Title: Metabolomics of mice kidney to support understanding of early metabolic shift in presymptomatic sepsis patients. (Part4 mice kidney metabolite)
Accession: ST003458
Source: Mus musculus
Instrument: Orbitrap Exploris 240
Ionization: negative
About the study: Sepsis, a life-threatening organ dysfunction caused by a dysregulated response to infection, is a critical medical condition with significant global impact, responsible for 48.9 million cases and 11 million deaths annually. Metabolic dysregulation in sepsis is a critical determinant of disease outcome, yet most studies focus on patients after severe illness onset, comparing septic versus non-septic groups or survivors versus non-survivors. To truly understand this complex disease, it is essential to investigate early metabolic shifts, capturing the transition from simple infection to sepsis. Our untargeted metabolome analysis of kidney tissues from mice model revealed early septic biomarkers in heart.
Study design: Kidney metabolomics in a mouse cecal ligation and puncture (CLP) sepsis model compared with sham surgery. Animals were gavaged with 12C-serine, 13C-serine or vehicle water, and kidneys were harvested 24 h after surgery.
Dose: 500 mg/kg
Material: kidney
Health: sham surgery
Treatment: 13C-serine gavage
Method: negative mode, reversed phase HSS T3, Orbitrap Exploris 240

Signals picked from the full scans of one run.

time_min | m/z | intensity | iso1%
4.36 | 219.845 | 1.9e5 | -
4.36 | 229.874 | 1.7e5 | -
4.36 | 163.847 | 1.5e5 | -
4.36 | 161.850 | 1.4e5 | -
4.36 | 209.834 | 1.2e5 | -
4.36 | 221.842 | 1.2e5 | -
4.36 | 219.863 | 1.1e5 | -
4.36 | 129.867 | 1.0e5 | -
4.36 | 195.811 | 1.0e5 | -
4.36 | 238.875 | 9.8e4 | -
4.36 | 180.900 | 9.1e4 | -
4.36 | 255.822 | 9.0e4 | -
4.36 | 199.899 | 8.9e4 | -
4.36 | 223.902 | 8.8e4 | -
4.36 | 187.874 | 8.1e4 | -
4.36 | 352.100 | 7.9e4 | -
4.36 | 257.819 | 7.9e4 | -
4.36 | 248.904 | 7.8e4 | -
4.36 | 283.856 | 6.5e4 | -
4.36 | 228.846 | 6.0e4 | -
4.36 | 213.873 | 5.9e4 | -
4.36 | 199.805 | 5.2e4 | -
4.36 | 189.871 | 5.2e4 | -
4.36 | 192.981 | 4.9e4 | -
4.36 | 170.833 | 4.9e4 | -
4.37 | 100.934 | 3.4e5 | -
4.37 | 197.808 | 1.2e5 | -
4.37 | 137.036 | 1.2e5 | -
4.37 | 293.885 | 1.2e5 | -
4.37 | 292.922 | 1.1e5 | -
4.37 | 303.913 | 9.2e4 | -
4.37 | 511.793 | 8.1e4 | -
4.37 | 148.879 | 8.0e4 | -
4.37 | 153.913 | 7.2e4 | -
4.37 | 465.787 | 7.0e4 | -
4.37 | 265.890 | 6.4e4 | -
4.37 | 123.878 | 6.1e4 | -
4.37 | 119.908 | 5.7e4 | -
4.37 | 211.918 | 5.6e4 | -
4.38 | 116.929 | 2.3e5 | -
4.38 | 302.951 | 1.4e5 | -
4.38 | 341.984 | 1.1e5 | 18
4.38 | 248.932 | 6.1e4 | -
4.38 | 294.919 | 4.9e4 | -
4.39 | 244.130 | 1.7e5 | -
4.39 | 218.067 | 1.4e5 | -
4.39 | 362.042 | 9.5e4 | -
4.39 | 204.034 | 6.8e4 | -
4.39 | 352.013 | 6.7e4 | -
4.39 | 317.045 | 4.7e4 | -
4.41 | 506.063 | 3.0e5 | -
4.41 | 262.087 | 2.8e5 | -
4.41 | 483.928 | 2.7e5 | 28
4.41 | 460.057 | 2.5e5 | -
4.41 | 461.065 | 2.4e5 | -
4.41 | 267.099 | 2.4e5 | -
4.41 | 187.109 | 2.2e5 | -
4.41 | 232.931 | 1.9e5 | -
4.41 | 367.000 | 1.5e5 | -
4.41 | 596.134 | 1.5e5 | -
4.41 | 188.941 | 1.4e5 | 16
4.41 | 383.122 | 1.2e5 | -
4.41 | 451.037 | 1.2e5 | -
4.41 | 191.020 | 1.2e5 | -
4.41 | 220.129 | 9.4e4 | -
4.41 | 229.937 | 9.2e4 | -
4.41 | 437.922 | 8.9e4 | -
4.41 | 157.931 | 8.2e4 | -
4.41 | 262.989 | 8.0e4 | -
4.41 | 185.947 | 7.7e4 | -
4.41 | 314.960 | 7.6e4 | -
4.41 | 497.110 | 7.5e4 | -
4.41 | 299.919 | 7.5e4 | -
4.41 | 143.952 | 7.4e4 | -
4.41 | 175.942 | 7.0e4 | -
4.41 | 301.104 | 6.1e4 | -
4.41 | 280.999 | 5.9e4 | -
4.41 | 186.934 | 4.9e4 | -
4.42 | 325.997 | 3.3e5 | 12
4.42 | 305.939 | 1.5e5 | -
4.42 | 315.968 | 1.2e5 | -
4.42 | 343.995 | 1.1e5 | 14
4.42 | 370.994 | 1.1e5 | 18
4.42 | 307.936 | 9.1e4 | -
4.42 | 334.005 | 7.7e4 | -
4.42 | 425.922 | 5.7e4 | -
4.42 | 288.120 | 5.1e4 | -
4.43 | 336.168 | 1.8e5 | -
4.43 | 302.136 | 1.1e5 | -
4.43 | 339.838 | 5.2e4 | -
4.43 | 360.965 | 5.2e4 | -
4.45 | 205.065 | 2.3e5 | -
4.45 | 231.099 | 1.5e5 | -
4.45 | 213.088 | 8.1e4 | -
4.45 | 349.988 | 4.8e4 | -
4.46 | 219.081 | 2.4e5 | -
4.46 | 267.146 | 2.2e5 | -
4.46 | 343.210 | 1.0e5 | -
4.46 | 248.904 | 7.8e4 | -
4.46 | 170.833 | 6.7e4 | -
4.46 | 343.946 | 6.7e4 | -
4.46 | 364.003 | 6.6e4 | -
4.46 | 353.974 | 5.9e4 | -
4.46 | 306.008 | 5.9e4 | -
4.46 | 316.036 | 5.3e4 | -
4.48 | 102.949 | 2.6e5 | -
4.48 | 308.162 | 1.6e5 | -
4.48 | 180.900 | 1.3e5 | -
4.48 | 136.910 | 1.2e5 | -
4.48 | 238.875 | 9.1e4 | -
4.48 | 293.885 | 8.4e4 | -
4.48 | 275.919 | 5.4e4 | -
4.48 | 265.890 | 5.0e4 | -
4.49 | 207.837 | 2.8e5 | -
4.49 | 205.840 | 2.8e5 | -
4.49 | 161.850 | 1.1e5 | -
4.49 | 163.847 | 1.1e5 | -
4.49 | 209.834 | 9.0e4 | -
4.49 | 303.913 | 7.6e4 | -
4.49 | 133.907 | 6.7e4 | -
4.49 | 189.870 | 5.6e4 | -
4.49 | 283.856 | 5.5e4 | -
4.49 | 167.928 | 4.8e4 | -
4.50 | 302.136 | 1.0e5 | -
4.50 | 197.808 | 1.0e5 | -
4.50 | 195.811 | 8.4e4 | -
4.50 | 263.023 | 7.6e4 | -
4.50 | 258.182 | 6.2e4 | -
4.50 | 199.805 | 4.8e4 | -
4.51 | 132.868 | 2.5e5 | -
4.51 | 193.944 | 2.1e5 | -
4.51 | 134.865 | 1.9e5 | -
4.51 | 259.999 | 1.6e5 | -
4.51 | 203.973 | 1.5e5 | -
4.51 | 155.874 | 1.4e5 | -
4.51 | 250.911 | 1.4e5 | -
4.51 | 231.899 | 1.2e5 | -
4.51 | 305.921 | 1.1e5 | -
4.51 | 185.963 | 1.1e5 | -
4.51 | 260.940 | 1.1e5 | -
4.51 | 315.950 | 1.0e5 | -
4.51 | 157.872 | 9.9e4 | -
4.51 | 170.871 | 9.5e4 | -
4.51 | 287.916 | 8.4e4 | -
4.51 | 277.086 | 8.2e4 | -
4.51 | 136.863 | 7.7e4 | -
4.51 | 225.909 | 6.8e4 | -
4.51 | 235.938 | 6.6e4 | -
4.51 | 195.941 | 5.6e4 | -
4.51 | 264.953 | 5.5e4 | -
4.51 | 252.908 | 5.4e4 | -
4.52 | 162.839 | 2.9e5 | -
4.52 | 160.842 | 2.8e5 | -
4.52 | 215.073 | 1.4e5 | -
4.52 | 219.009 | 1.4e5 | -
4.52 | 126.881 | 1.2e5 | -
4.52 | 164.836 | 9.9e4 | -
4.52 | 192.936 | 8.9e4 | -
4.52 | 128.878 | 6.8e4 | -
4.52 | 185.845 | 6.7e4 | -
4.52 | 202.965 | 6.6e4 | -
4.52 | 172.868 | 6.4e4 | -
4.52 | 238.858 | 6.0e4 | -
4.52 | 187.861 | 6.0e4 | -
4.53 | 468.016 | 9.8e4 | -
4.53 | 469.023 | 9.7e4 | -
4.55 | 387.225 | 6.5e4 | -
4.56 | 313.959 | 2.7e5 | -
4.56 | 296.956 | 2.6e5 | -
4.56 | 102.949 | 2.5e5 | -
4.56 | 108.020 | 2.1e5 | -
4.56 | 250.951 | 1.4e5 | -
4.56 | 152.024 | 1.3e5 | -
4.56 | 279.954 | 1.1e5 | -
4.56 | 303.930 | 1.0e5 | -
4.56 | 154.036 | 9.6e4 | -
4.56 | 337.960 | 9.0e4 | -
4.56 | 341.954 | 8.2e4 | -
4.56 | 150.018 | 7.2e4 | -
4.56 | 315.016 | 4.9e4 | -
4.57 | 286.928 | 9.1e4 | -
4.57 | 276.899 | 8.0e4 | -
4.58 | 248.925 | 1.4e5 | -
4.58 | 250.922 | 8.8e4 | -
4.59 | 357.997 | 1.3e5 | -
4.59 | 295.094 | 1.1e5 | -
4.59 | 381.214 | 9.2e4 | -
4.59 | 218.067 | 5.4e4 | -
4.60 | 289.068 | 3.6e5 | -
4.60 | 281.114 | 1.9e5 | -
4.60 | 407.052 | 1.8e5 | -
4.60 | 356.000 | 1.8e5 | -
4.60 | 403.904 | 1.7e5 | -
4.60 | 405.901 | 1.5e5 | 18
4.60 | 342.987 | 1.1e5 | -
4.60 | 200.056 | 1.1e5 | -
4.60 | 366.029 | 1.1e5 | -
4.60 | 359.031 | 1.0e5 | -
4.60 | 390.933 | 1.0e5 | 14
4.60 | 187.109 | 9.6e4 | -
4.60 | 113.989 | 8.6e4 | 16
4.60 | 376.057 | 8.3e4 | -
4.60 | 371.920 | 7.5e4 | -
4.60 | 365.932 | 7.1e4 | -
4.60 | 383.990 | 6.9e4 | -
4.60 | 375.960 | 6.3e4 | -
4.60 | 286.104 | 5.6e4 | -
4.60 | 385.989 | 5.1e4 | -
4.60 | 488.918 | 4.9e4 | -
4.61 | 115.040 | 3.2e5 | -
4.61 | 359.109 | 3.0e5 | -
4.61 | 102.949 | 3.0e5 | -
4.61 | 445.943 | 5.8e4 | -
4.61 | 129.019 | 4.9e4 | -
4.62 | 158.925 | 4.0e5 | -
4.62 | 231.099 | 1.3e5 | -
4.62 | 305.968 | 9.8e4 | -
4.62 | 364.003 | 9.2e4 | -
4.62 | 353.974 | 7.2e4 | -
4.62 | 343.946 | 7.2e4 | -
4.62 | 295.939 | 7.2e4 | -
4.62 | 79.957 | 6.8e4 | -
4.62 | 160.921 | 5.8e4 | -
4.64 | 279.995 | 1.2e5 | -
4.64 | 405.163 | 5.5e4 | -
4.65 | 276.102 | 1.0e5 | -
4.66 | 336.168 | 2.3e5 | 14
4.66 | 344.031 | 5.6e4 | -
4.66 | 345.039 | 5.3e4 | -
4.67 | 286.888 | 2.0e5 | -
4.67 | 288.885 | 1.2e5 | -
4.67 | 250.911 | 1.1e5 | -
4.67 | 260.940 | 9.1e4 | -
4.67 | 296.917 | 7.6e4 | -
4.68 | 403.068 | 9.3e4 | -
4.68 | 159.030 | 8.9e4 | -
4.68 | 339.929 | 8.5e4 | -
4.68 | 349.958 | 8.5e4 | -
4.68 | 257.914 | 7.1e4 | -
4.68 | 329.900 | 5.3e4 | -
4.69 | 231.099 | 5.7e4 | -
4.71 | 227.905 | 1.1e5 | -
4.71 | 237.934 | 1.1e5 | -
4.71 | 247.963 | 8.3e4 | -
4.71 | 229.902 | 7.9e4 | -
4.72 | 219.845 | 2.4e5 | -
4.72 | 229.874 | 2.3e5 | -
4.72 | 155.874 | 2.2e5 | -
4.72 | 163.847 | 1.6e5 | -
4.72 | 170.871 | 1.4e5 | -
4.72 | 157.872 | 1.4e5 | -
4.72 | 275.880 | 4.9e4 | -
4.73 | 259.962 | 2.0e5 | -
4.73 | 213.124 | 8.0e4 | -
4.73 | 168.836 | 7.2e4 | -
4.73 | 172.830 | 6.4e4 | -
4.74 | 126.881 | 1.6e5 | -
4.74 | 285.910 | 1.5e5 | -
4.74 | 201.088 | 1.5e5 | -
4.74 | 251.931 | 1.3e5 | -
4.74 | 187.861 | 1.1e5 | -
4.74 | 287.907 | 9.1e4 | -
4.74 | 143.035 | 7.8e4 | -
4.74 | 99.045 | 7.8e4 | -
4.74 | 101.024 | 5.3e4 | -
4.75 | 366.028 | 2.8e5 | -
4.75 | 376.057 | 2.6e5 | -
4.75 | 187.109 | 2.1e5 | -
4.75 | 249.091 | 2.0e5 | -
4.75 | 368.025 | 9.2e4 | -
4.75 | 331.060 | 8.9e4 | -
4.75 | 333.060 | 6.4e4 | -
4.75 | 359.993 | 5.2e4 | -
4.76 | 292.167 | 2.4e5 | 17
4.76 | 136.863 | 9.7e4 | -
4.76 | 238.858 | 8.1e4 | -
4.76 | 269.125 | 6.3e4 | -
4.76 | 240.855 | 5.6e4 | -
4.76 | 332.146 | 5.5e4 | -
4.76 | 373.173 | 5.0e4 | -
4.77 | 316.151 | 6.7e4 | -
4.78 | 197.808 | 1.6e5 | -
4.78 | 257.819 | 1.2e5 | -
4.78 | 255.822 | 1.1e5 | -
4.78 | 195.811 | 1.1e5 | -
4.78 | 165.844 | 6.3e4 | -
4.80 | 301.131 | 1.3e5 | 32
4.80 | 231.099 | 7.1e4 | -
4.81 | 320.065 | 3.6e5 | -
4.81 | 337.044 | 3.2e5 | 13
4.81 | 116.929 | 1.9e5 | -
4.81 | 274.141 | 1.1e5 | -
4.81 | 85.947 | 8.7e4 | -
4.81 | 346.162 | 5.3e4 | -
4.81 | 461.909 | 5.0e4 | -
4.82 | 465.787 | 1.0e5 | 28
4.82 | 345.178 | 7.2e4 | -
4.82 | 123.878 | 5.8e4 | -
4.82 | 265.890 | 5.5e4 | -
4.82 | 317.099 | 5.1e4 | -
4.83 | 286.188 | 2.3e5 | 14
4.83 | 221.842 | 1.6e5 | -
4.83 | 307.856 | 1.3e5 | -
4.83 | 223.902 | 1.0e5 | -
4.83 | 187.873 | 8.7e4 | -
4.83 | 338.859 | 6.5e4 | -
4.84 | 132.868 | 3.0e5 | -
4.84 | 180.900 | 1.8e5 | -
4.84 | 231.871 | 1.0e5 | -
4.84 | 326.830 | 7.8e4 | 16
4.84 | 133.907 | 7.7e4 | -
4.84 | 248.887 | 6.2e4 | -
4.84 | 197.890 | 5.6e4 | -
4.84 | 153.900 | 4.8e4 | -
4.85 | 309.109 | 1.2e5 | -
4.85 | 386.204 | 6.5e4 | -
4.87 | 205.840 | 4.0e5 | -
4.87 | 100.934 | 4.0e5 | -
4.87 | 197.902 | 2.8e5 | -
4.87 | 161.850 | 1.7e5 | -
4.87 | 209.834 | 1.4e5 | -
4.87 | 357.250 | 1.3e5 | -
4.87 | 238.875 | 1.2e5 | -
4.87 | 144.923 | 1.2e5 | -
4.87 | 199.899 | 1.1e5 | -
4.87 | 293.885 | 1.0e5 | -
4.87 | 277.086 | 8.2e4 | -
4.87 | 303.913 | 8.2e4 | -
4.87 | 228.846 | 7.9e4 | -
4.87 | 213.873 | 7.7e4 | -
4.87 | 199.805 | 7.7e4 | -
4.87 | 252.916 | 7.3e4 | -
4.87 | 119.908 | 6.9e4 | -
4.87 | 189.870 | 6.8e4 | -
4.87 | 265.851 | 6.1e4 | -
4.87 | 230.843 | 5.5e4 | -
4.87 | 242.887 | 5.4e4 | -
4.88 | 123.902 | 1.3e5 | -
4.88 | 304.151 | 9.5e4 | -
4.88 | 258.146 | 8.1e4 | -
4.88 | 153.913 | 7.6e4 | -
4.88 | 275.919 | 5.9e4 | -
4.89 | 279.944 | 1.8e5 | -
4.89 | 269.915 | 1.6e5 | -
4.89 | 289.973 | 1.5e5 | -
4.89 | 145.051 | 1.2e5 | -
4.89 | 271.913 | 1.1e5 | -
4.89 | 511.793 | 9.3e4 | -
4.89 | 248.904 | 7.8e4 | -
4.89 | 315.167 | 6.2e4 | -
4.89 | 376.066 | 5.9e4 | -
4.89 | 281.941 | 5.6e4 | -
4.90 | 148.879 | 9.1e4 | -
4.90 | 349.118 | 7.2e4 | -
4.91 | 162.042 | 1.8e5 | -
4.91 | 433.188 | 5.2e4 | -
4.92 | 387.909 | 3.1e5 | -
4.92 | 389.906 | 3.0e5 | 12
4.92 | 119.036 | 1.2e5 | -
4.92 | 429.948 | 1.0e5 | -
4.92 | 439.977 | 9.1e4 | -
4.92 | 369.994 | 8.8e4 | -
4.92 | 274.141 | 7.6e4 | -
4.92 | 411.943 | 6.2e4 | -
4.92 | 391.057 | 6.2e4 | -
4.92 | 333.964 | 5.2e4 | -
4.92 | 378.951 | 5.1e4 | -
4.94 | 374.938 | 1.5e5 | -
4.94 | 355.926 | 1.3e5 | -
4.94 | 290.063 | 1.2e5 | -
4.94 | 343.036 | 1.1e5 | -
4.94 | 384.967 | 9.7e4 | -
4.94 | 359.965 | 9.2e4 | -
4.94 | 349.937 | 7.2e4 | -
4.95 | 336.859 | 1.7e5 | -
4.95 | 251.104 | 1.1e5 | -
4.95 | 302.136 | 5.0e4 | -
4.95 | 359.157 | 4.9e4 | -
4.96 | 387.188 | 1.1e5 | -
4.96 | 213.915 | 5.5e4 | -
4.97 | 211.918 | 1.8e5 | -
4.97 | 167.928 | 1.0e5 | -
4.97 | 91.912 | 7.8e4 | -
4.97 | 201.889 | 6.1e4 | -
4.97 | 656.715 | 5.9e4 | -
4.97 | 283.856 | 5.4e4 | -
4.99 | 237.088 | 3.9e5 | -
4.99 | 383.114 | 2.8e5 | -
4.99 | 182.897 | 5.9e4 | -
5.00 | 338.015 | 2.8e5 | -
5.00 | 300.041 | 1.5e5 | -
5.00 | 290.013 | 1.2e5 | -
5.00 | 301.050 | 9.8e4 | -
5.00 | 291.021 | 8.1e4 | -
5.00 | 414.034 | 7.6e4 | -
5.00 | 348.995 | 6.8e4 | -
5.00 | 404.005 | 6.5e4 | -
5.00 | 494.790 | 5.5e4 | -
5.02 | 136.910 | 1.5e5 | -
5.02 | 496.242 | 8.2e4 | -
